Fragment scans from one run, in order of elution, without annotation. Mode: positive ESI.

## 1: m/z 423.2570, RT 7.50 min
[89.0615,0.08] / [133.0886,0.07] / [134.9864,0.21] / [152.9971,0.27] / [162.9817,0.41] / [163.9840,0.03] / [180.9925,1.00] / [181.9967,0.06] / [199.0022,0.07] / [237.0547,0.05]

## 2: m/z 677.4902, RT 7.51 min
[154.0885,0.01] / [184.0765,0.01] / [337.1108,0.02] / [365.1427,0.03] / [366.1445,0.01] / [619.4479,0.01] / [675.4772,0.01] / [677.4889,1.00]

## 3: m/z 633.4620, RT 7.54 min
[575.4212,0.01] / [631.4300,0.02] / [633.4612,1.00]

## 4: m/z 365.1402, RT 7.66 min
[243.1036,0.05] / [365.1387,1.00]

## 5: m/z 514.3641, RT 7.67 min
[117.0926,0.58] / [255.1588,0.36] / [389.2576,0.41] / [409.1905,0.52] / [447.2981,0.70] / [457.3510,0.37] / [505.3418,0.62] / [511.3376,1.00] / [511.8374,0.82] / [512.3422,0.97]

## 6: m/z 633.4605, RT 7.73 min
[261.1137,0.06] / [262.1164,0.05] / [409.1271,0.03] / [410.1334,0.06] / [411.1347,0.02] / [508.2096,0.04] / [630.2463,0.25] / [631.2485,0.13] / [631.4272,0.27] / [633.4604,1.00]

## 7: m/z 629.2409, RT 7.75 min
[261.1133,0.41] / [262.1172,0.05] / [287.0926,0.04] / [409.1301,0.29] / [410.1342,0.07] / [507.2025,0.17] / [508.2096,0.04] / [626.3378,0.05] / [627.4430,0.03] / [629.2405,1.00]

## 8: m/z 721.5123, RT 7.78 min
[184.0751,0.01] / [355.2889,0.01] / [511.3062,0.01] / [718.4695,0.03] / [719.4185,0.03] / [719.4947,0.02] / [721.5130,1.00]

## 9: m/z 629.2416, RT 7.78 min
[133.0873,0.06] / [261.1125,0.43] / [409.1313,0.41] / [410.1340,0.12] / [507.2029,0.20] / [508.2033,0.07] / [626.3470,0.14] / [626.6803,0.06] / [627.4426,0.07] / [629.2402,1.00]

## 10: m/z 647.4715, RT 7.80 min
[149.0614,0.01] / [337.1067,0.20] / [338.1127,0.02] / [441.3316,0.01] / [579.2719,0.01] / [644.3985,0.01] / [644.4395,0.02] / [645.4548,0.04] / [645.9019,0.01] / [647.4734,1.00]

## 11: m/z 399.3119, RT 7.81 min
[81.0721,0.04] / [145.1027,0.04] / [311.2983,0.14] / [312.3008,0.07] / [397.2977,0.07] / [399.3110,1.00]

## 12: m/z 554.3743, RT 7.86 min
[516.3104,0.01] / [551.3002,0.01] / [551.3600,0.01] / [551.6362,0.01] / [552.3394,0.01] / [554.3755,1.00]

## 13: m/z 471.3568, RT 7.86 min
[121.1006,0.15] / [147.1160,0.09] / [365.2890,0.09] / [383.3339,0.45] / [384.3408,0.13] / [425.3440,0.49] / [453.3376,1.00] / [454.3423,0.26] / [455.3538,0.10] / [469.3404,0.28]

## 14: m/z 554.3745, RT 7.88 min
[517.3300,0.01] / [518.3275,0.01] / [551.3647,0.02] / [551.6428,0.01] / [551.8663,0.01] / [554.3754,1.00]

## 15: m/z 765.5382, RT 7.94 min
[337.1063,0.01] / [762.4935,0.01] / [763.5056,0.01] / [765.5383,1.00]

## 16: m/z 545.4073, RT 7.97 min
[117.0913,0.01] / [233.0763,0.01] / [337.1104,0.02] / [389.2555,0.01] / [429.2815,0.01] / [447.2929,0.04] / [505.3375,0.02] / [506.3398,0.01] / [543.3932,0.02] / [545.4055,1.00]

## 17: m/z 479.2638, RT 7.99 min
[251.0517,0.12] / [252.0502,0.07] / [308.1147,0.09] / [364.1753,0.08] / [367.1343,0.08] / [423.2011,0.27] / [424.2070,0.08] / [477.2456,0.07] / [477.3279,0.06] / [479.2641,1.00]

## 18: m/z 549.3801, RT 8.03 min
[175.1129,0.01] / [337.1010,0.02] / [479.3513,0.02] / [545.4051,0.01] / [546.4100,0.41] / [547.2844,0.01] / [547.3618,0.08] / [547.4085,0.13] / [547.8531,0.01] / [549.3793,1.00]

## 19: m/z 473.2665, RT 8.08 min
[179.0694,0.29] / [251.0488,0.13] / [259.0377,0.25] / [315.0991,0.23] / [333.1096,0.21] / [343.1290,0.15] / [389.1717,0.17] / [417.2030,0.23] / [471.3342,0.54] / [473.2676,1.00]

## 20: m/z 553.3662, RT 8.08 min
[550.3805,0.15] / [550.6331,0.04] / [551.3305,0.06] / [551.3823,0.07] / [551.6349,0.04] / [553.3652,1.00]

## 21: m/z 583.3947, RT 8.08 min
[117.0927,0.01] / [217.1216,0.01] / [521.2703,0.01] / [558.0195,0.01] / [580.3854,0.01] / [581.2927,0.02] / [581.3940,0.01] / [581.8564,0.01] / [583.3962,1.00]

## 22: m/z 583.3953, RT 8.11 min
[365.1371,0.01] / [580.8824,0.01] / [581.3064,0.01] / [581.3735,0.01] / [583.3946,1.00]

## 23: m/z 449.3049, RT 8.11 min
[71.0873,0.06] / [147.1176,0.04] / [180.9904,0.08] / [187.1505,0.04] / [447.3080,0.15] / [449.3045,1.00]

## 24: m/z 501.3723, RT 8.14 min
[223.0963,0.03] / [442.2276,0.03] / [498.2768,0.05] / [498.3433,0.07] / [499.3766,0.17] / [501.3745,1.00]

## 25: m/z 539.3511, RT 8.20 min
[497.3286,0.05] / [505.2931,0.06] / [516.3425,0.10] / [516.8492,0.04] / [517.8456,0.04] / [536.3391,0.05] / [536.3995,0.05] / [537.3305,0.10] / [539.3515,1.00]

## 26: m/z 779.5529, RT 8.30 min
[124.0789,0.02] / [337.1097,0.09] / [365.1342,0.03] / [775.9883,0.02] / [776.4884,0.02] / [776.5631,0.03] / [776.9688,0.02] / [777.5460,0.07] / [777.9921,0.02] / [779.5518,1.00]

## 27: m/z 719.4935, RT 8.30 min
[337.1055,0.07] / [716.4677,0.31] / [716.9636,0.17] / [717.4642,0.15] / [717.5165,0.23] / [717.9507,0.04] / [719.4952,1.00]

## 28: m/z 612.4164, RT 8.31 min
[283.2674,0.01] / [505.1831,0.01] / [609.3386,0.07] / [609.8555,0.02] / [609.9205,0.01] / [610.0193,0.01] / [610.3460,0.04] / [610.4269,0.01] / [610.8682,0.01] / [612.4163,1.00]

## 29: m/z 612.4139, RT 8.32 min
[117.0918,0.01] / [283.2599,0.01] / [317.1744,0.01] / [609.3405,0.06] / [609.4099,0.02] / [609.8574,0.01] / [609.9167,0.01] / [610.3449,0.02] / [610.9065,0.01] / [612.4153,1.00]

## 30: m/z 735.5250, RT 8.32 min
[133.0846,0.01] / [149.0610,0.01] / [177.1138,0.01] / [337.1086,0.01] / [365.1390,0.01] / [421.2394,0.01] / [505.3274,0.01] / [732.4849,0.01] / [733.5243,0.03] / [735.5253,1.00]

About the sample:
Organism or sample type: Homo sapiens
MS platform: maXis
Preparation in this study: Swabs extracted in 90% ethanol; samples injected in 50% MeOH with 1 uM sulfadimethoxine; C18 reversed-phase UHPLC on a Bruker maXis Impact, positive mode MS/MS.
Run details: clinical group: pregnant; treatment: before probiotic supplement; material: rectal swab; method: C18 RP-UHPLC, positive, Bruker maXis Impact
Dataset: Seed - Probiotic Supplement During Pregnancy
